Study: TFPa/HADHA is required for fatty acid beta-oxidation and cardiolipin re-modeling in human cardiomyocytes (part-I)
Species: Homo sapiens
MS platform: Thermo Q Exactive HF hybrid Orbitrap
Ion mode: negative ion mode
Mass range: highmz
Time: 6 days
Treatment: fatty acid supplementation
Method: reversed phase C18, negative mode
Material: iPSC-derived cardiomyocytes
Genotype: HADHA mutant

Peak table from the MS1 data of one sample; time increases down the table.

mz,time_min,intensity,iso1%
1683.9629,8.60,2.8e4,-
1484.0050,8.60,2.8e4,-
1516.9561,8.60,2.6e4,-
1709.9324,8.60,2.2e4,-
1322.9173,8.60,1.6e4,-
1484.9884,8.60,1.6e4,-
1638.9452,8.61,1.0e5,-
1647.9678,8.61,9.5e4,89
1559.9426,8.61,9.5e4,-
1655.9706,8.61,8.4e4,-
1477.2189,8.61,7.8e4,-
1567.9733,8.61,7.7e4,36
1513.9458,8.61,7.6e4,110
1640.9257,8.61,6.4e4,120
1664.9708,8.61,6.4e4,-
1613.8975,8.61,6.0e4,125
1562.9743,8.61,5.6e4,52
1677.9545,8.61,3.9e4,111
1597.9021,8.61,3.4e4,115
1660.9373,8.61,3.4e4,-
1669.9436,8.61,3.3e4,-
1625.0108,8.61,3.3e4,-
1743.9926,8.61,3.1e4,74
1722.9242,8.61,2.9e4,-
1699.8882,8.61,2.1e4,-
1279.9968,8.61,2.1e4,-
1742.9317,8.61,2.1e4,-
1687.9549,8.61,2.0e4,-
1269.8561,8.61,1.9e4,-
1591.9359,8.61,3.5e4,-
1682.9251,8.61,1.8e4,-
1482.0079,8.61,4.7e4,-
1665.9669,8.61,5.1e4,-
1659.9400,8.61,3.1e4,-
1720.9420,8.61,2.9e4,-
1549.9240,8.61,2.7e4,-
1593.9402,8.61,2.4e4,-
1684.9723,8.61,2.4e4,83
1517.9235,8.61,2.1e4,-
1587.9588,8.61,1.9e4,104
